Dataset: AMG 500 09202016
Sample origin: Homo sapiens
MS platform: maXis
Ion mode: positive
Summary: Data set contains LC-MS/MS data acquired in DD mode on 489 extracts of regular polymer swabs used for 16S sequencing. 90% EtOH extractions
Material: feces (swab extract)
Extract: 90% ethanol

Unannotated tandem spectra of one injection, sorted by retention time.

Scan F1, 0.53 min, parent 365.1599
- large: 363.1633 365.1573
- small: 305.1598

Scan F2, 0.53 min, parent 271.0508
- large: 74.9549 90.9452 110.0725 113.9763 131.9517 147.9795 159.9770 160.9923 161.9994 178.9997 179.9966 196.0067 197.0127 200.0220 202.0148 203.0267 204.0481 248.0433 249.0372 266.0461 267.0488 269.1658
- small: 92.9666 98.9532 107.0480 117.0689 118.9434 118.9813 134.9746 139.0823 163.0045 185.0950 195.0148 198.0132 206.0297 207.0574

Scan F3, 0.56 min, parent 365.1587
- large: 363.1622 365.1581
- small: 305.1597

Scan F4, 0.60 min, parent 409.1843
- large: 407.1897 409.1835
- small: 349.1829

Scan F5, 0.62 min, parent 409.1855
- large: 407.1912 409.1865
- small: 349.1859

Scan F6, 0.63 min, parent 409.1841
- large: 407.1896 409.1844
- small: 349.1871

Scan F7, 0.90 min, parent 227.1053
- large: 163.0277 181.0368 227.1059
- small: 84.0432 85.1001 91.9525 100.9925 111.9674 113.9685 117.9804 118.9446 120.0785 121.0287 135.0451 135.9437 136.0698 139.0538 145.0176 145.9227 149.0614 150.0655 154.0493 161.0551 162.0830 184.9789 186.9552 189.0458 189.9633 193.9995 198.0847 204.9622 205.0852 207.0571 208.0973 222.0385 224.0716

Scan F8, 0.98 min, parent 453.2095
- large: 451.2151 453.2087
- small: 393.2083

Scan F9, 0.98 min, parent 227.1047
- large: 139.0518 183.0790 227.1050
- small: 84.9477 91.0542 112.9765 114.9701 130.9892 134.0988 136.0752 137.1119 161.9760 163.0265 167.9180 174.9882 181.0376 184.0952 189.0443 192.8992 199.1835 200.1839 204.9588 205.0917 207.0544 207.9811 225.0589

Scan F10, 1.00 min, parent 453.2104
- large: 451.2157 453.2100
- small: 393.2116

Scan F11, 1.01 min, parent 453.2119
- large: 393.2104 451.2159 453.2119

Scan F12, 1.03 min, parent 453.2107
- large: 451.2166 453.2116
- small: 393.2072 394.2096

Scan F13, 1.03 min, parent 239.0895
- large: 108.9562 124.0113 130.9747 145.9740 175.0072 178.0828 186.9443 193.0160 214.9373 216.0310 229.0384 239.0857
- small: 97.9668 115.0487 118.9425 128.9981 148.9861 165.0407 177.0513 180.9117 195.1046 198.0232 204.8854 205.9441 214.9788 215.7928 219.8690

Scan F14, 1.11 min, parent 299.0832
- large: 85.0274 98.0216 125.1306 125.9889 127.9905 128.1076 131.9538 132.1049 142.1238 143.9919 144.0823 146.0022 147.0098 159.0390 163.0067 173.9970 180.0663 185.0249 186.0345 193.0188 194.0639 195.0565 198.0283 216.0306 218.0639 239.0898 250.9716 256.0674 259.0632 275.0763 277.0742 293.0985 294.0772 295.0890 295.2489 297.1191

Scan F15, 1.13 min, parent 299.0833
- large: 89.0560 108.9596 131.9878 134.9564 141.9910 142.1208 146.9726 158.0451 159.0978 168.0569 170.0164 173.9982 175.0039 175.0962 193.0181 196.0275 209.0314 210.0203 211.0265 216.0318 220.0375 221.2294 227.1165 233.0842 234.0155 245.1020 257.2438 259.0570 259.1021 262.1075 277.0744 278.0725 279.1068 282.0832 294.0736 297.1372

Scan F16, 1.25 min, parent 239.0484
- large: 97.9667 131.9731 193.0182 216.0328
- small: 89.0577 100.9661 106.0462 113.9589 115.9807 118.9780 122.9917 128.9963 130.9794 133.0886 148.0237 152.9901 177.0074 179.0606 188.9238 197.0251 198.0104 199.0322 211.0272 212.0312 212.0603 217.0394 231.0537 234.0446

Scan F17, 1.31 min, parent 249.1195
- large: 123.9628 163.0311 170.0589 189.0445 207.0578 249.1189
- small: 83.0552 84.0417 86.0916 89.0598 100.1211 125.0700 137.0090 139.0554 141.0056 145.0189 147.9860 155.9770 159.0120 164.9662 182.0760 189.0654 191.1420 195.0365 201.9388 216.2220 234.9754

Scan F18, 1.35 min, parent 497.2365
- large: 437.2326 495.2410 497.2381

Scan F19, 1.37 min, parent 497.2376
- large: 437.2363 495.2431 497.2372

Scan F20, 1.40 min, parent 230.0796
- large: 109.0829 112.1120 122.9609 133.0679 133.0988 136.9519 155.1057 181.9527 200.9743 211.0901 211.1357 230.0792
- small: 86.0953 113.9658 115.0541 118.9438 127.9820 207.0672

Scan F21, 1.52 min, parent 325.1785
- large: 83.0799 108.0476 109.0403 126.0874 133.0834 136.0731 145.9864 156.1385 163.9987 164.0708 165.0745 170.1019 173.8789 179.0795 181.0960 182.0806 183.0607 219.0394 230.0534 239.1796 244.0455 262.1081 264.9151 265.0363 283.9934 285.2847 304.1409 323.1865
- small: 138.0971 186.9565 221.0430 223.0591 245.1374 265.1421 323.0729 325.1771

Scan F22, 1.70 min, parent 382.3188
- large: 156.1387 183.1502 184.1545
- small: 120.0443 121.0626 123.9446 157.1357 163.0084 169.0067 169.1032 174.0910 178.1259 178.9964 189.0868 201.0696 210.1350 222.1190 223.0294 243.1435 248.1119 256.0481 259.8683 263.8718 275.1284 279.6924 293.1536 293.1903 304.1556 318.1031 331.1874 339.2173 357.8369 361.8265 367.2189 368.2437 372.1339

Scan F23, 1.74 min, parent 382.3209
- large: 156.1414 183.1508 184.1561
- small: 85.0646 89.0599 95.0457 97.0635 144.9845 150.0001 166.9866 178.0543 205.9584 212.0876 223.0315 230.1071 236.0574 238.9172 241.0285 245.0522 256.0538 265.0183 266.0316 271.0041 280.1139 291.9772 300.1710 304.0111 319.1453 321.1329 331.2151 363.1273 363.2222

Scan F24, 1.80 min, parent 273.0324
- large: 91.0549 165.0002 183.0117 188.0146 206.0283 208.0132 250.0158 268.0291 269.0310 271.1278
- small: 84.0087 89.0640 92.0581 119.0057 126.9836 133.1031 137.0622 164.0312 166.0003 166.9762 174.9312 176.9719 181.0413 185.0116 207.0501 216.0356 245.0054 251.0093 251.1486 271.0681

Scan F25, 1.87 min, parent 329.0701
- large: 91.0530 150.9877 164.9987 166.0011 166.9772 186.9320 187.0279 190.9843 199.0268 204.9469 208.9908 229.0343 237.0313 245.0122 247.0549 253.0408 259.9803 309.0259 310.0191 327.0307 329.0664
- small: 107.0863 116.9657 131.0166 133.9764 169.0224 169.0366 183.0136 188.0510 191.0310 191.0599 212.9930 225.1207 243.9844 285.0563 327.2208

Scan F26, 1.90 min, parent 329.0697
- large: 91.0529 150.9843 164.9997 208.9911 229.0364 237.0396 245.0110 259.9815 309.0198 327.0316 329.0695
- small: 89.0654 111.0440 126.9821 127.0322 137.0280 154.0903 165.0732 166.9811 168.9230 168.9949 170.9160 178.9838 183.0098 191.0594 193.9902 204.9747 205.0307 213.9988 226.0904 241.9699 247.0456 260.9782 285.1033 304.6667 327.2102

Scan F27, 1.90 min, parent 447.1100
- large: 211.0242 229.0399 247.0458 311.0578 329.0677 330.0733
- small: 131.0200 151.0085 187.0227 445.2137

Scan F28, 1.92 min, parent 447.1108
- large: 229.0395 247.0455 329.0703
- small: 133.0863 151.0086 169.0149 187.0286 193.0190 211.0313 311.0747 330.0773

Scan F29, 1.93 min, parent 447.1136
- large: 229.0406 311.0622 329.0700 330.0739
- small: 169.0193 170.0267 187.0300 211.0342 347.0865

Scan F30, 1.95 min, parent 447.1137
- large: 187.0298 229.0388 329.0698 330.0703
- small: 131.0167 151.0096 160.9942 193.0193 208.9908 230.0382 247.0470 312.0558 315.1684 331.0754 352.0805
